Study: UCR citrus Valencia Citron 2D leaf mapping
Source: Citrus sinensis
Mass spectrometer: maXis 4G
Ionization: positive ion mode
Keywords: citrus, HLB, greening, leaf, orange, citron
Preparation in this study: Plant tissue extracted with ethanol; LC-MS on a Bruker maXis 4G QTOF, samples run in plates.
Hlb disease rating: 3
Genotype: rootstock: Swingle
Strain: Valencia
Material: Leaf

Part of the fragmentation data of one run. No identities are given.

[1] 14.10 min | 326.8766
strong (>30%): 90.977 158.963 261.896
medium (5-30%): 168.089 174.104 176.972 181.062 190.900 199.996 203.033 220.829 233.908 234.282 241.867 251.914 279.907 280.907 281.021 284.910 297.115 311.128 325.208

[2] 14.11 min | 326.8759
strong (>30%): 90.977 158.964 261.897
medium (5-30%): 113.076 176.949 184.085 188.970 190.904 217.889 229.085 233.902 235.893 239.065 243.069 256.895 259.096 263.889 279.905 284.905 308.264 325.166 325.327

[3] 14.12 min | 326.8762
strong (>30%): 90.976 158.961
medium (5-30%): 101.070 117.964 190.902 228.897 238.882 245.884 261.893 279.899 281.900 284.909 286.110 286.987 297.110 325.330
weak (<5%): 115.965 159.972 189.028 230.890 283.126 286.906

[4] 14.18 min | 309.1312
strong (>30%): 309.128
medium (5-30%): 82.945 90.975 107.964 140.070 172.982 217.021 240.903 240.969 241.163 241.885 241.957 249.263 267.882 268.298 292.156 307.158

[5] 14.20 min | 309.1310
strong (>30%): 309.132
medium (5-30%): 80.948 90.975 140.900 158.963 182.012 218.889 239.990 241.996 252.878 268.173 290.998 307.170
weak (<5%): 82.950 194.110

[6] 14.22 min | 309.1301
strong (>30%): 309.129
medium (5-30%): 82.944 90.975 107.965 140.973 148.076 156.888 184.977 226.879 238.149 268.300 294.111 307.165 307.223
weak (<5%): 170.961

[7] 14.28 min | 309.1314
strong (>30%): 309.132
medium (5-30%): 80.948 82.948 85.099 90.960 90.976 104.013 113.059 175.961 239.082 240.116 240.908 249.135 262.874 268.310 307.169
weak (<5%): 239.978 250.992

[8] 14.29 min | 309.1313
strong (>30%): 309.132
medium (5-30%): 80.947 82.943 90.975 106.949 111.116 140.897 158.964 240.157 243.949 262.885 307.144 307.191
weak (<5%): 175.953 250.976 307.117

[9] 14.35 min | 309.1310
strong (>30%): 309.132
medium (5-30%): 80.950 90.973 106.951 107.965 140.902 155.087 158.961 173.042 174.052 175.030 190.906 226.951 239.044 267.081 284.191
weak (<5%): 174.993 240.902

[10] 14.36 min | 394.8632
strong (>30%): 90.978 158.965 226.953
medium (5-30%): 83.085 92.984 132.994 140.074 153.060 160.036 184.890 190.899 191.093 218.937 226.924 243.936 252.883 310.976 326.873 328.823 334.979 352.249 355.043

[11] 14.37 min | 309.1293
strong (>30%): 309.132
medium (5-30%): 80.049 82.946 85.100 90.975 107.965 111.119 140.893 140.909 158.967 182.870 184.867 184.884 234.829 237.058 240.898 267.129 268.292 307.100
weak (<5%): 140.977 185.957 281.137

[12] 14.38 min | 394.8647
strong (>30%): 90.977 158.965 226.951 393.208
medium (5-30%): 80.949 125.980 148.932 158.947 165.128 167.040 178.976 184.888 190.900 240.901 242.932 281.169 286.889 296.840 332.306 337.094 358.779 393.300

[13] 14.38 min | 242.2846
strong (>30%): 242.288
medium (5-30%): 130.040 130.067 133.081 158.951 158.965 160.112 169.092 171.102 173.015 173.059 176.974 189.056 197.993 198.224 199.112 217.079 220.884 228.897

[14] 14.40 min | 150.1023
strong (>30%): 80.949 150.101
medium (5-30%): 82.943 108.056 109.052 110.072 110.086 123.090 125.087 132.989 133.079
weak (<5%): 92.084

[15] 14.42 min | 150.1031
strong (>30%): 150.105
medium (5-30%): 80.947 82.948 104.987 107.057 109.072 121.078 122.962 123.094 123.964 131.089 133.071

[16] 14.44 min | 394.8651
strong (>30%): 90.978 226.953
medium (5-30%): 158.956 158.974 171.040 182.892 184.889 199.153 228.970 230.889 257.004 258.947 259.054 262.108 262.832 268.123 332.778 338.106 344.843 366.835 379.252 393.203

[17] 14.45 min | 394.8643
strong (>30%): 90.976 226.953
medium (5-30%): 144.984 158.966 184.887 187.984 190.904 226.910 241.208 243.128 244.814 308.012 334.156 335.872 356.000 393.074 393.205 393.288
weak (<5%): 176.970 202.960 227.957 261.144

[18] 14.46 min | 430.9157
strong (>30%): 90.976 226.951
medium (5-30%): 80.945 124.056 158.962 175.054 184.888 186.990 190.902 222.918 236.069 258.962 261.258 270.978 294.940 296.966 304.927 341.067 362.916 413.279 428.231 429.314

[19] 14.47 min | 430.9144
strong (>30%): 226.950 294.938
medium (5-30%): 90.976 128.952 158.967 165.010 185.892 198.887 200.974 216.923 217.926 218.924 227.956 252.859 257.056 261.108 295.226 330.122 362.874 362.924 384.996 429.300

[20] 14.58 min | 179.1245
strong (>30%): 96.082 97.074 109.080 121.063 136.088 137.109 138.105 139.125 153.908 161.077 161.972 162.096 162.127 163.098
medium (5-30%): 134.069

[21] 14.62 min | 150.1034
strong (>30%): 92.049 110.082 111.092 121.964 124.113 124.967 133.074 134.073

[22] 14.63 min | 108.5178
strong (>30%): 98.015
medium (5-30%): 87.004 88.999 92.048 97.007 98.948

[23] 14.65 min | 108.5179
strong (>30%): 98.015
medium (5-30%): 88.003 96.010 97.011 100.009 106.015 107.018

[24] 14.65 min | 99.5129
strong (>30%): 97.010
medium (5-30%): 88.005 89.002 98.008
weak (<5%): 78.998 87.005

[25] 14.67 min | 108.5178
strong (>30%): 87.004 96.010 98.014
medium (5-30%): 97.010 105.012
weak (<5%): 78.999 82.013 89.011 90.951 107.000

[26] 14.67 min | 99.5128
strong (>30%): 97.010
medium (5-30%): 87.006 88.004 96.011 98.007
weak (<5%): 74.939 79.000 89.002

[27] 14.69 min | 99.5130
strong (>30%): 88.004 97.010
medium (5-30%): 87.005 88.021 89.002 96.012 97.031 98.008
weak (<5%): 74.939 79.003 92.949 97.131

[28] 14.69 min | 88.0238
strong (>30%): 77.998 86.005 88.022

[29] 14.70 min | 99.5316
strong (>30%): 87.005 96.008 97.011
medium (5-30%): 77.999 88.005 88.024 89.006 90.949 97.028 98.008
weak (<5%): 79.020 90.011 91.008

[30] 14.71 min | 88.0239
strong (>30%): 79.018 86.007 86.225
